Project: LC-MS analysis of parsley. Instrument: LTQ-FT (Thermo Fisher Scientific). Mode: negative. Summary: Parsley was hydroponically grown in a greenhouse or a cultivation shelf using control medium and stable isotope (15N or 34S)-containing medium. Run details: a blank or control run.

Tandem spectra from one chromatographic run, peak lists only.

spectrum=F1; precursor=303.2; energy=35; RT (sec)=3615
idx;Ion m/z;intensity
1;241.3;2.27
2;257.0;1.18
3;259.0;4.06
4;267.2;1.64
5;285.2;100.00
6;287.3;1.74
//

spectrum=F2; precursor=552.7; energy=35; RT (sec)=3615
idx;Ion m/z;intensity
1;168.7;6.21
2;203.8;21.08
3;221.8;74.90
4;273.5;15.77
5;407.3;5.56
6;419.7;11.45
7;456.2;100.00
8;481.1;17.19
9;482.8;9.03
10;506.5;23.68
11;508.0;6.05
12;514.3;5.97
13;515.5;6.57
14;516.4;18.25
15;517.5;20.65
16;519.6;8.85
17;534.4;23.62
18;544.7;7.63
//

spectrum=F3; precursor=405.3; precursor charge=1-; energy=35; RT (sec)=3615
idx;Ion m/z;intensity
1;193.0;3.04
2;245.2;6.63
3;268.2;2.93
4;293.1;12.71
5;293.9;6.90
6;311.0;100.00
7;312.0;23.49
8;342.8;7.80
9;345.4;10.14
10;348.2;2.67
11;361.4;69.78
12;363.3;4.83
13;364.4;8.10
14;370.5;4.49
15;371.4;10.84
16;372.1;11.99
17;389.1;58.54
18;390.1;5.58
//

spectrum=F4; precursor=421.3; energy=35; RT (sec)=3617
idx;Ion m/z;intensity
1;235.0;7.81
2;259.2;4.70
3;321.2;8.94
4;325.4;19.82
5;333.1;9.00
6;339.4;30.62
7;349.2;7.66
8;357.3;68.70
9;375.2;100.00
10;376.1;6.49
11;377.0;16.58
12;378.0;23.32
13;384.1;15.80
14;385.1;15.11
15;386.2;25.10
16;403.0;17.80
17;411.1;5.06
18;417.1;7.40
//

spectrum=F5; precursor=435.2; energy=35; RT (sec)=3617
idx;Ion m/z;intensity
1;147.1;18.73
2;289.2;13.76
3;321.1;15.69
4;327.0;19.02
5;335.4;16.13
6;339.3;42.16
7;341.4;15.87
8;353.3;21.68
9;368.1;13.55
10;371.1;15.41
11;389.1;100.00
12;389.7;16.25
13;398.3;14.58
14;399.3;27.32
15;400.3;75.29
16;414.4;14.48
17;417.2;28.12
18;421.1;16.80
//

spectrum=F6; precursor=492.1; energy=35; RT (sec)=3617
idx;Ion m/z;intensity
1;382.2;5.52
2;406.9;3.56
3;417.1;1.66
4;418.2;1.42
5;430.2;1.23
6;432.4;1.72
7;445.4;35.72
8;446.3;10.55
9;454.1;54.44
10;455.3;38.96
11;456.2;100.00
12;456.9;1.43
13;459.9;1.26
14;463.0;1.80
15;470.7;3.00
16;473.2;3.69
17;473.9;1.82
18;483.0;2.48
//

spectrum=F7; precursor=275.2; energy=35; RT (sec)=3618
idx;Ion m/z;intensity
1;257.1;100.00
2;259.1;1.93
//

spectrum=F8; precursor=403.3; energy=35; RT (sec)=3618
idx;Ion m/z;intensity
1;145.1;6.24
2;202.9;6.59
3;205.1;4.46
4;261.4;4.80
5;289.2;13.42
6;293.4;3.90
7;310.9;6.37
8;320.3;4.19
9;323.5;17.37
10;339.3;41.85
11;340.1;4.87
12;347.9;12.49
13;357.2;96.73
14;359.0;8.37
15;365.3;10.99
16;367.3;4.52
17;385.1;100.00
18;397.3;16.77
//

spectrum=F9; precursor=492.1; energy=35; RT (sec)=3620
idx;Ion m/z;intensity
1;200.7;1.79
2;394.0;2.07
3;397.3;1.28
4;407.0;2.45
5;418.9;1.02
6;431.4;1.44
7;445.5;31.67
8;446.4;7.09
9;448.5;1.47
10;454.3;54.49
11;455.3;26.44
12;456.3;100.00
13;471.5;1.68
14;473.9;3.72
15;475.1;2.01
//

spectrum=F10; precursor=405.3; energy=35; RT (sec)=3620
idx;Ion m/z;intensity
1;215.3;2.15
2;219.2;1.23
3;275.2;2.40
4;289.7;1.96
5;309.0;6.92
6;341.4;25.93
7;359.2;100.00
8;359.9;2.22
9;361.4;2.78
10;367.3;1.64
11;369.3;7.61
12;370.1;7.26
13;371.1;1.09
14;377.0;3.22
15;385.2;4.79
16;386.8;5.40
17;387.4;15.21
18;390.4;2.38
//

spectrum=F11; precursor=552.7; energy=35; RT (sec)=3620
idx;Ion m/z;intensity
1;204.0;20.69
2;221.9;66.65
3;222.9;15.73
4;293.1;9.71
5;296.0;9.09
6;388.5;11.94
7;454.1;12.96
8;456.2;100.00
9;457.3;25.44
10;473.9;9.88
11;485.2;24.95
12;506.6;81.05
13;514.2;12.16
14;515.3;11.76
15;516.2;40.48
16;534.6;30.59
17;543.9;22.06
18;548.1;26.42
//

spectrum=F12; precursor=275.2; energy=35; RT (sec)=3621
idx;Ion m/z;intensity
1;231.0;2.09
2;257.2;100.00
3;259.2;2.87
4;266.3;1.72
//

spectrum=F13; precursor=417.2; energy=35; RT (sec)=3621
idx;Ion m/z;intensity
1;173.0;5.79
2;187.3;7.76
3;201.1;7.45
4;261.1;7.75
5;297.0;2.09
6;307.1;2.87
7;335.4;5.09
8;345.0;6.68
9;349.1;8.69
10;353.3;60.45
11;366.5;8.66
12;371.2;100.00
13;373.6;14.34
14;381.2;16.32
15;382.3;6.60
16;389.6;4.04
17;399.2;26.56
18;401.1;2.77
//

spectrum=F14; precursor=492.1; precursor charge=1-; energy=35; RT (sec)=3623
idx;Ion m/z;intensity
1;202.1;1.56
2;280.3;1.58
3;377.5;1.40
4;382.0;1.06
5;394.6;2.85
6;403.3;3.25
7;407.0;6.04
8;418.3;1.13
9;427.5;2.93
10;445.3;23.68
11;446.4;18.59
12;448.2;1.63
13;454.2;55.13
14;455.3;29.39
15;456.2;100.00
16;473.8;6.25
17;478.3;2.08
//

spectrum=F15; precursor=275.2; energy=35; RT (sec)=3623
idx;Ion m/z;intensity
1;231.0;1.59
2;257.2;100.00
//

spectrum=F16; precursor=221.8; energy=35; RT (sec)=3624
idx;Ion m/z;intensity
1;72.8;1.08
2;113.2;2.84
3;126.0;4.76
4;139.2;3.54
5;144.8;3.05
6;175.2;1.41
7;178.1;4.36
8;185.9;4.88
9;201.3;4.30
10;203.9;100.00
11;204.9;24.21
12;221.9;18.80
//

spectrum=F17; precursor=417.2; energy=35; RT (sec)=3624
idx;Ion m/z;intensity
1;125.0;4.76
2;153.0;6.57
3;187.2;9.65
4;261.2;16.53
5;287.3;4.50
6;326.8;10.89
7;335.5;13.73
8;349.1;10.85
9;353.3;78.27
10;371.2;100.00
11;373.1;22.96
12;381.2;13.84
13;389.0;15.15
14;390.0;13.99
15;396.8;14.29
16;399.1;25.10
17;399.9;5.10
18;411.6;4.35
//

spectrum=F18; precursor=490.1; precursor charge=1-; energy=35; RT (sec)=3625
idx;Ion m/z;intensity
1;221.5;1.45
2;312.1;1.19
3;399.5;2.65
4;406.3;1.69
5;416.3;1.40
6;442.2;1.64
7;443.4;3.95
8;444.1;5.75
9;446.2;4.00
10;450.1;1.30
11;452.4;1.55
12;454.2;100.00
13;461.7;1.16
14;463.0;1.35
15;472.2;2.77
16;473.1;2.34
17;481.4;1.17
//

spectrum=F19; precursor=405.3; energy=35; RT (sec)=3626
idx;Ion m/z;intensity
1;263.2;1.27
2;275.3;1.10
3;291.0;1.02
4;309.1;2.91
5;329.2;2.00
6;333.2;1.24
7;341.3;13.85
8;359.3;100.00
9;366.9;1.45
10;369.2;4.53
11;370.1;4.36
12;375.2;1.10
13;387.2;7.98
14;390.2;1.60
15;396.2;1.82
16;399.5;1.24
//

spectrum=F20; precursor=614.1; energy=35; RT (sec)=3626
idx;Ion m/z;intensity
1;256.9;38.60
2;476.8;8.07
3;478.1;47.97
4;485.3;5.44
5;501.3;5.91
6;514.6;4.30
7;541.6;43.16
8;550.3;18.09
9;568.2;56.74
10;575.5;14.04
11;578.3;42.43
12;581.1;51.12
13;595.2;34.89
14;596.0;100.00
15;597.1;32.59
16;605.3;82.52
17;606.4;11.50
//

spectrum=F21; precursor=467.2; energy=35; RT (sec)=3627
idx;Ion m/z;intensity
1;157.0;7.14
2;193.0;12.59
3;300.9;7.70
4;321.1;15.41
5;371.4;6.92
6;372.3;6.62
7;377.0;14.39
8;385.4;10.05
9;405.3;12.51
10;418.9;14.05
11;420.6;100.00
12;424.1;11.63
13;431.2;61.28
14;433.2;13.77
15;434.9;7.13
16;444.8;9.16
17;449.2;53.08
18;450.1;18.75
//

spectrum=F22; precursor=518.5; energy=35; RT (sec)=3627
idx;Ion m/z;intensity
1;290.0;14.37
2;300.1;7.04
3;389.0;5.97
4;397.1;4.96
5;406.4;5.07
6;432.2;8.22
7;450.9;9.84
8;455.2;12.71
9;456.2;12.70
10;473.3;7.35
11;477.7;4.97
12;480.1;6.85
13;482.2;100.00
14;483.3;42.70
15;496.9;5.22
16;500.2;14.05
17;501.0;14.16
18;503.6;8.70
//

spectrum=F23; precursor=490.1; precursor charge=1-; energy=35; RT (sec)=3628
idx;Ion m/z;intensity
1;229.0;1.53
2;378.5;1.95
3;422.3;1.09
4;443.3;5.04
5;444.1;3.81
6;445.4;1.23
7;452.3;1.48
8;454.2;100.00
9;455.2;1.71
10;467.0;1.44
11;469.3;2.36
12;472.3;1.60
//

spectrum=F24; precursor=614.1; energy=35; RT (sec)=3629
idx;Ion m/z;intensity
1;321.3;25.34
2;385.4;49.49
3;397.3;24.33
4;453.1;33.94
5;474.3;26.56
6;503.5;28.61
7;517.3;29.64
8;518.4;68.55
9;541.5;49.66
10;550.0;15.60
11;558.0;39.28
12;568.1;100.00
13;575.4;75.00
14;584.3;13.31
15;590.9;31.42
16;593.2;21.98
17;595.6;79.83
18;596.9;34.13
//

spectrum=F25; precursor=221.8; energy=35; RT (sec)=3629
idx;Ion m/z;intensity
1;154.9;2.27
2;177.1;7.89
3;177.9;3.58
4;203.9;100.00
5;205.1;21.01
6;206.1;2.98
7;207.0;2.23
8;221.9;1.82
//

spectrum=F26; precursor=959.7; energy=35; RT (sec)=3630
idx;Ion m/z;intensity
1;625.1;24.23
2;767.0;51.12
3;891.9;89.36
4;913.0;56.49
5;918.0;54.98
6;926.3;60.60
7;930.1;100.00
8;932.3;22.66
9;937.6;67.53
//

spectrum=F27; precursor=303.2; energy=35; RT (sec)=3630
idx;Ion m/z;intensity
1;209.2;1.06
2;234.8;1.20
3;257.0;4.76
4;267.3;1.08
5;285.3;100.00
6;287.3;2.41
//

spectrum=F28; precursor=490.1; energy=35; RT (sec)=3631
idx;Ion m/z;intensity
1;305.9;1.14
2;417.6;1.07
3;443.6;5.53
4;445.1;2.15
5;452.3;4.23
6;453.8;10.25
7;454.4;100.00
8;455.3;1.44
9;472.0;2.21
10;473.4;1.23
11;490.2;1.26
//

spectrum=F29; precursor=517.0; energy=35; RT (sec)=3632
idx;Ion m/z;intensity
1;261.0;14.07
2;403.4;9.16
3;413.6;16.48
4;431.2;14.38
5;443.4;17.79
6;449.5;17.18
7;454.3;100.00
8;462.3;9.74
9;464.2;11.78
10;470.3;24.19
11;471.3;13.31
12;480.3;31.62
13;481.3;19.69
14;488.2;11.13
15;496.4;20.98
16;497.3;19.26
17;498.3;49.58
18;499.2;46.14
//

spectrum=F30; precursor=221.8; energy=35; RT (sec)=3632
idx;Ion m/z;intensity
1;112.1;1.38
2;145.2;4.88
3;153.0;2.10
4;177.1;10.33
5;177.8;11.42
6;179.1;5.25
7;180.8;3.98
8;201.0;4.71
9;203.8;100.00
10;205.0;18.29
11;205.8;3.26
12;222.0;19.58
//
